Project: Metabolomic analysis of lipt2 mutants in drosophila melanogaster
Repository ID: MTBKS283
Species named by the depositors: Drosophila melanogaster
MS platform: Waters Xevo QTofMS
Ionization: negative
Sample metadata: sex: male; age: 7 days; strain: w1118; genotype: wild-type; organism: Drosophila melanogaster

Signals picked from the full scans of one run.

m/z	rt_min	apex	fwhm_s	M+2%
61.991	16.40	2.0e0	7	-
143.357	16.41	2.0e0	12	-
288.992	16.43	1.0e1	6	-
116.967	16.43	3.0e0	4	-
370.962	16.44	1.1e1	7	-
105.019	16.44	9.7e0	8	-
438.946	16.44	7.1e0	8	-
135.046	16.44	4.1e0	5	-
740.853	16.44	4.1e0	6	-
87.043	16.44	3.0e0	6	-
269.254	16.46	1.3e1	9	-
159.102	16.47	3.0e0	8	-
142.780	16.47	2.6e0	7	-
308.216	16.47	2.0e0	6	-
367.354	16.48	3.0e0	6	-
61.991	16.48	2.0e0	7	-
116.024	16.48	2.0e0	7	-
352.267	16.50	6.1e0	6	-
212.979	16.50	6.1e0	18	-
739.562	16.50	6.1e0	8	-
129.925	16.50	2.0e0	5	-
282.249	16.51	1.0e1	6	-
75.005	16.51	4.1e0	10	-
200.860	16.52	1.2e1	3	-
166.995	16.53	1.1e1	6	-
111.026	16.53	9.1e0	3	-
114.994	16.53	7.4e0	4	-
179.052	16.53	6.1e0	5	-
61.020	16.53	4.1e0	10	-
329.268	16.54	1.3e1	11	-
452.933	16.54	7.1e0	4	-
105.024	16.55	7.1e0	7	-
253.224	16.55	6.1e0	4	-
590.910	16.55	5.1e0	5	-
141.255	16.55	3.0e0	5	-
113.876	16.55	2.0e0	3	-
194.985	16.57	1.5e1	8	-
370.958	16.58	1.2e1	4	-
200.174	16.58	1.1e1	10	-
323.219	16.58	9.1e0	13	-
129.977	16.60	1.1e1	10	-
227.204	16.60	1.0e1	7	-
101.061	16.60	5.1e0	7	-
302.974	16.61	1.2e1	5	-
505.325	16.61	1.1e1	5	-
121.028	16.62	6.1e0	6	-
359.013	16.62	6.1e0	4	-
114.989	16.62	5.1e0	4	-
105.021	16.64	9.7e0	8	-
198.940	16.68	6.6e0	5	-
132.948	16.69	1.4e1	11	-
118.971	16.69	1.4e1	4	-
96.969	16.69	1.0e1	4	-
129.847	16.71	3.6e0	3	-
144.974	16.72	1.3e1	5	-
128.872	16.72	4.3e0	8	-
471.967	16.75	9.1e0	7	-
472.968	16.76	1.5e1	5	-
490.931	16.79	1.2e1	4	-
510.956	16.79	3.8e0	4	-
115.969	16.83	8.1e0	7	-
145.946	16.85	1.5e1	6	-
145.941	16.86	1.1e1	5	-
105.017	16.86	6.0e0	5	-
386.936	16.87	1.4e1	6	-
188.900	16.88	7.1e0	4	-
187.975	16.88	5.6e0	4	-
98.909	16.88	5.1e0	9	-
146.905	16.88	5.1e0	4	-
119.040	16.89	1.3e1	4	-
400.948	16.90	1.5e1	6	-
112.942	16.90	1.1e1	6	-
127.961	16.90	3.5e0	5	-
308.964	16.92	1.5e1	7	-
135.040	16.92	2.0e0	6	-
412.914	16.93	6.4e0	9	-
171.947	16.93	5.2e0	6	-
157.992	16.93	3.0e0	5	-
326.968	16.94	6.0e0	6	-
60.017	16.95	4.1e0	5	-
218.954	16.97	1.0e1	7	-
132.869	17.00	1.1e1	6	-
136.867	17.04	5.1e0	4	-
230.943	17.14	8.1e0	3	-
188.979	17.16	1.5e1	5	-
218.013	17.22	4.9e0	8	-
128.960	17.24	8.1e0	4	-
89.025	17.24	2.0e0	6	-
142.977	17.25	1.4e1	21	-
91.003	17.25	5.1e0	6	-
244.972	17.28	1.0e1	4	-
186.965	17.28	3.0e0	4	-
96.966	17.28	2.0e0	6	-
105.022	17.29	3.0e0	4	-
291.996	17.30	5.1e0	4	-
242.972	17.34	1.3e1	12	-
119.036	17.36	1.5e1	14	-
116.927	17.36	6.1e0	9	-
128.959	17.37	8.1e0	6	-
203.990	17.37	5.1e0	5	-
374.999	17.42	2.0e0	7	-
128.965	17.44	1.0e1	5	-
244.971	17.46	8.1e0	6	-
249.982	17.49	9.1e0	8	-
182.968	17.49	8.1e0	6	-
89.021	17.49	4.1e0	7	-
207.006	17.50	8.8e0	6	-
114.053	17.50	3.0e0	7	-
242.969	17.52	1.1e1	8	-
144.985	17.52	2.0e0	6	-
105.023	17.57	3.0e0	5	-
284.997	17.62	5.1e0	5	-
174.958	17.62	4.4e0	4	-
244.970	17.64	7.1e0	7	-
184.963	17.64	5.1e0	6	-
188.977	17.65	1.3e1	6	-
128.964	17.65	9.1e0	6	-
299.003	17.69	5.1e0	12	-
242.969	17.71	1.0e1	5	-
102.958	17.72	7.2e0	7	-
142.021	17.72	5.1e0	4	-
201.030	17.74	4.1e0	7	-
182.963	17.76	4.1e0	5	-
116.974	17.77	7.1e0	8	-
188.971	17.80	9.1e0	14	-
61.022	17.80	2.0e0	6	-
96.967	17.81	3.0e0	5	-
168.844	17.83	1.4e1	3	-
174.831	17.83	1.3e1	3	-
72.944	17.83	1.0e1	5	-
70.951	17.84	6.1e0	3	-
60.018	17.84	5.1e0	6	-
91.000	17.85	3.0e0	9	-
174.957	17.87	3.0e0	4	-
142.021	17.88	9.1e0	5	-
142.026	17.90	8.7e0	4	-
241.974	17.93	2.0e0	6	-
218.012	17.94	7.1e0	6	-
128.963	17.95	6.1e0	4	-
220.990	17.97	4.1e0	7	-
242.962	17.98	1.3e1	4	-
142.021	18.00	9.1e0	4	-
142.015	18.05	1.2e1	4	-
158.989	18.06	7.1e0	10	-
242.969	18.07	9.1e0	4	-
89.020	18.08	5.1e0	5	-
142.977	18.11	1.4e1	12	-
170.831	18.14	4.1e0	6	-
204.985	18.18	2.0e0	5	-
61.019	18.22	4.1e0	5	-
242.966	18.23	1.0e1	6	-
89.020	18.23	5.1e0	6	-
244.966	18.25	8.1e0	6	-
142.022	18.27	1.2e1	5	-
142.017	18.30	1.0e1	5	-
182.962	18.30	6.1e0	6	-
60.017	18.34	9.1e0	23	-
240.968	18.36	1.4e1	4	-
242.969	18.39	1.0e1	6	-
218.006	18.41	9.1e0	8	-
105.022	18.41	3.0e0	7	-
188.972	18.42	1.2e1	7	-
128.964	18.42	8.1e0	6	-
142.020	18.43	9.1e0	9	-
128.003	18.55	4.7e0	5	-
128.008	18.57	3.0e0	8	-
244.970	18.58	1.1e1	12	-
182.963	18.58	6.6e0	3	-
128.955	18.58	6.1e0	4	-
144.970	18.60	6.1e0	9	-
120.039	18.61	5.1e0	8	-
201.028	18.64	4.1e0	6	-
241.974	18.64	2.0e0	6	-
188.973	18.67	8.1e0	4	-
60.017	18.68	5.6e0	14	-
201.028	18.69	4.1e0	6	-
242.971	18.72	1.1e1	10	-
157.998	18.75	4.1e0	8	-
142.977	18.77	1.5e1	6	-
240.975	18.78	1.4e1	5	-
60.017	18.79	5.6e0	14	-
243.968	18.88	3.1e0	7	-
60.012	18.93	4.1e0	5	-
112.983	18.95	1.5e1	6	-
242.963	18.95	1.0e1	5	-
201.028	18.96	6.1e0	4	-
89.025	18.97	5.1e0	3	-
128.006	18.97	4.1e0	10	-
142.018	19.03	1.1e1	13	-
60.014	19.05	4.4e0	6	-
170.839	19.06	4.1e0	5	-
220.997	19.06	3.0e0	6	-
90.997	19.09	2.0e0	6	-
91.003	19.10	3.0e0	6	-
128.959	19.11	1.0e1	13	-
96.965	19.11	3.0e0	9	-
114.051	19.12	3.0e0	10	-
89.024	19.17	3.0e0	7	-
201.018	19.20	7.1e0	3	-
89.024	19.20	3.0e0	7	-
